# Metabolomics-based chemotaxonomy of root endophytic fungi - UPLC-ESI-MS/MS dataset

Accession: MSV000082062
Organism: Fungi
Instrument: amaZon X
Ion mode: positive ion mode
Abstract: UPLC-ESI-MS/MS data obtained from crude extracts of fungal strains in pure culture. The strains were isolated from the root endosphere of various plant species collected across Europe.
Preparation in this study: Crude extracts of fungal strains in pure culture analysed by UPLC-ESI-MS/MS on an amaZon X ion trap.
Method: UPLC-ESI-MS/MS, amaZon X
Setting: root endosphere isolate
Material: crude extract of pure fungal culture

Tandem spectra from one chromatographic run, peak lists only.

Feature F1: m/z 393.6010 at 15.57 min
199.1046=63 211.1194=96 241.1276=47 251.1983=85 267.1488=204 268.1519=999 269.1571=394 270.1431=49 335.2227=160 375.2675=54

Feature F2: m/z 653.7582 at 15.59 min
271.1203=80 313.1771=338 314.1770=60 317.2249=38 329.1492=252 330.1724=38 369.2162=31 371.2276=999 372.2142=157

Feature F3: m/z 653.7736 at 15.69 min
271.1518=116 313.1431=242 317.3131=42 329.1536=131 371.2267=999 372.2158=143

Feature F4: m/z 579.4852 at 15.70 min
239.1175=69 255.1410=71 297.1358=422 467.3160=84 519.4036=999 520.3995=310 533.1505=96 547.4201=70 560.3975=85 563.3080=93

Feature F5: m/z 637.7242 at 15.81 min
295.1445=127 297.1520=134 313.1264=67 355.1805=504 356.2154=67 519.4099=200 520.3575=58 577.4186=999 578.3884=298 579.3984=59

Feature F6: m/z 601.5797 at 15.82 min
319.2374=81 348.2351=58 349.1546=999 350.1581=211 393.2355=48 459.3352=210 545.3264=80 563.3614=79 583.4265=77 599.4420=933

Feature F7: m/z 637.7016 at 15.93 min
295.1666=138 297.1680=179 355.1779=596 519.3860=241 520.4096=121 577.3926=999 578.3988=371 579.4112=112 593.3884=197 594.3784=107

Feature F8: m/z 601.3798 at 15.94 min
319.2292=88 347.2442=43 349.1414=181 563.4086=105 582.2941=32 583.4056=71 584.3586=35 599.4233=999

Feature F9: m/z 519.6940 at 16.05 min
237.1316=384 373.2905=60 377.2128=68 473.2950=110 477.3239=999 478.3252=249 500.4340=67 502.3908=94 503.2889=56 517.3324=177

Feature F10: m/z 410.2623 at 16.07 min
134.1171=182 162.0908=271 190.0795=687 191.0676=62 283.1572=999 284.1571=164 289.1174=225 322.2354=54 336.2229=65 337.1799=85

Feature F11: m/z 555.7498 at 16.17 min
237.1080=35 461.3647=158 519.3833=999 520.4002=216 521.4097=63 523.4005=41

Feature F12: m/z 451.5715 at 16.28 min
172.0935=114 200.0638=999 201.0361=146 239.1037=65 435.3008=32

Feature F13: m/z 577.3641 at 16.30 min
195.0813=45 237.1423=110 253.1100=198 295.1541=552 296.1613=123 535.3475=999 536.3400=295 537.2906=61 559.3817=46 575.3535=261

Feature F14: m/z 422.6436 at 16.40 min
134.1204=450 148.1190=129 260.2109=49 274.2299=62 296.1900=140 322.2683=99 336.2397=999 337.2172=287 338.3353=82 350.2162=99

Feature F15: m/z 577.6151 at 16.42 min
237.1158=79 253.0748=131 265.2724=32 295.1538=417 296.1774=75 326.3590=30 535.3754=999 536.3628=270 575.3284=290

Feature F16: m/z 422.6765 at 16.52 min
134.1411=666 135.1461=64 148.1247=141 296.2332=178 322.2430=119 336.2419=999 337.2614=617 338.2423=118 350.2870=111 351.2580=96

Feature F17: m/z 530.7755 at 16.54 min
220.1918=218 231.2122=239 236.1738=285 262.1976=344 280.1821=296 349.0535=248 417.1799=197 512.4355=999 513.4002=641 514.4696=234

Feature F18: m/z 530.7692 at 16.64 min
252.1656=210 268.2397=347 278.1679=302 280.2354=359 349.0703=419 486.3868=301 511.4448=367 512.3784=999 513.4827=423 514.4253=223

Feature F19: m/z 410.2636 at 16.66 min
134.1102=108 162.0828=327 190.0426=664 190.9926=60 283.1415=999 284.1522=251 288.2924=60 288.7452=62 289.0952=198 391.2682=51

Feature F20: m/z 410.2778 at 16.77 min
134.1173=65 162.1046=301 190.0272=586 191.0486=55 195.1337=55 283.1599=999 284.1477=202 288.9944=228 363.2401=49 391.2286=36

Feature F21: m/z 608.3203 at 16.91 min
354.3008=517 355.0211=569 464.4595=170 550.3214=195 551.3181=169 588.3898=284 589.4387=999 590.4463=648 592.5099=305 606.5007=399

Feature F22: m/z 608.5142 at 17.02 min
344.2649=418 354.3827=422 354.9731=606 549.4413=322 576.5085=795 577.5166=489 589.4104=999 590.5342=411 591.3983=319 606.2798=401

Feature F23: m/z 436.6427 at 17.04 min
134.1100=413 148.1028=125 310.2025=218 312.2183=81 336.2288=440 337.2585=228 350.2539=999 351.2576=268 364.3146=149 418.4029=90

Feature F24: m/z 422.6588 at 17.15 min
134.1014=57 148.1608=124 195.0813=107 296.2410=57 322.2425=92 336.2555=999 337.2308=298 338.2281=49 350.2380=79 351.2397=89

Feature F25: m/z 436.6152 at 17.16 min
134.1147=639 148.1036=187 195.1041=90 310.2398=130 336.2656=628 337.2091=236 338.2948=87 350.3007=999 351.2683=430 364.2978=141

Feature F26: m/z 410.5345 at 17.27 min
134.0381=40 162.0645=319 163.1411=30 190.0313=662 191.0620=58 283.1386=999 284.1471=188 288.8847=144 289.1145=128

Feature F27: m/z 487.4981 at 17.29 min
265.2485=152 305.1288=999 315.1262=265 327.0556=154 429.2033=272 431.3256=209 441.2646=300 443.1759=207 445.2164=612 471.2300=184

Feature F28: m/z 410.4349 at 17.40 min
134.1504=90 162.0897=268 163.1165=38 190.0446=582 191.0867=65 283.1347=999 284.1424=186 289.0775=236

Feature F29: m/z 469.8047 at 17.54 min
300.2395=293 328.2044=653 337.1339=430 339.1624=999 340.1385=241 341.1619=401 392.2387=272 392.7231=233 399.2625=291 434.7844=280

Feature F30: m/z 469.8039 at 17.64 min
300.2387=604 300.7325=357 328.1686=591 337.0840=479 339.1585=999 341.1785=492 385.2743=378 386.2344=334 399.2432=344 434.2618=473

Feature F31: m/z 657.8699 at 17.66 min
319.2180=999 320.2455=208 339.1865=48 375.2320=827 376.2080=176 377.2115=59 604.3164=58 638.5134=85 639.3884=46 647.8300=49

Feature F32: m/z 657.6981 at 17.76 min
319.1926=999 320.2507=238 339.3489=93 375.2311=673 376.3095=201 621.2701=74 638.4648=249 639.4185=118 640.4875=85 646.6440=104

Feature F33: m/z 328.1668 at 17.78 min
199.0438=577 231.0956=699 232.1200=404 245.1692=661 278.1130=443 279.0961=639 285.1634=472 291.0995=318 293.1003=462 299.0997=999

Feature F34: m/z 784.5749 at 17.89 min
504.3197=539 598.4335=725 645.7111=606 679.1371=999 691.3655=510 728.6475=483 736.2590=703 760.9792=540 764.7320=639 767.4591=559

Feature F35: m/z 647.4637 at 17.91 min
235.0485=250 291.0814=175 329.1187=227 347.1229=202 385.2383=520 441.2932=999 442.2680=430 535.2665=100 591.3160=614 592.3550=173

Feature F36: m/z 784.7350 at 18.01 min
504.5079=647 598.3333=432 605.1990=444 643.6832=448 737.8547=634 740.2827=496 764.8964=999 765.5568=409 767.5790=441 773.2502=514

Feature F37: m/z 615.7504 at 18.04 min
337.2398=135 339.2899=100 491.3241=97 503.3455=93 523.4847=173 541.3383=132 542.4198=84 573.4778=85 597.4124=999 598.3682=365

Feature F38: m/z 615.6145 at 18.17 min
337.3534=120 475.3917=113 503.3243=113 517.3481=127 523.4126=334 551.8762=176 558.3472=115 597.4332=999 598.2517=182 598.5442=311

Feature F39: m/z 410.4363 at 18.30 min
134.0924=62 162.1164=297 163.0950=70 190.0515=693 191.0422=62 283.1585=999 284.1345=240 288.8204=113 289.0786=171 290.0673=34

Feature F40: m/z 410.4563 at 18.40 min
134.1052=73 162.0832=287 163.1326=48 190.0583=593 191.0262=57 283.1676=999 284.1656=168 289.0875=211

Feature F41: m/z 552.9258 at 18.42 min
361.8914=999 453.1617=114 455.2140=189 491.1454=162 491.8109=144 492.4214=164 493.3735=120 493.9669=114 494.9380=108 523.3430=169

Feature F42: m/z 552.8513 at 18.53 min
359.9472=177 361.8976=999 362.8897=121 455.2668=140 490.8917=205 491.6660=163 492.1346=170 493.9391=128 523.1682=160 523.8740=175

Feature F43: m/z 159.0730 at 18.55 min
113.0232=175 115.0005=332 138.0126=61 141.9289=519 148.9467=58 149.9359=999

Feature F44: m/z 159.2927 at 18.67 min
112.9952=110 114.9892=938 142.0270=603 147.9305=115 149.9344=999

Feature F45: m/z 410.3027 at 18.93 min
134.0671=36 162.0967=297 163.1315=36 190.0659=595 191.0782=52 283.1363=999 284.1331=189 289.0850=209 336.1151=39 391.1047=49

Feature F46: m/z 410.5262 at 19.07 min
134.1507=83 162.0907=309 163.0847=63 190.0336=786 191.0267=116 283.1689=999 284.1690=250 289.0890=317 335.1697=34 336.1053=65

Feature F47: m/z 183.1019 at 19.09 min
138.9275=57 139.9771=209 140.9908=78 141.9643=999 157.8972=120 159.9284=273 160.9962=294 163.0315=212 163.9006=470 164.9874=176

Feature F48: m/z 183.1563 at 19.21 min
136.9907=100 139.9211=87 141.9286=909 142.1002=224 142.9893=92 160.0058=368 163.0116=247 163.9094=999 164.8966=86 165.1219=108

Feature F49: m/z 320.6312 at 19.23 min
275.7594=171 283.1246=92 284.0593=72 293.9040=45 295.8068=135 296.8503=51 297.7659=999 298.7939=112 301.0897=161 315.7504=72
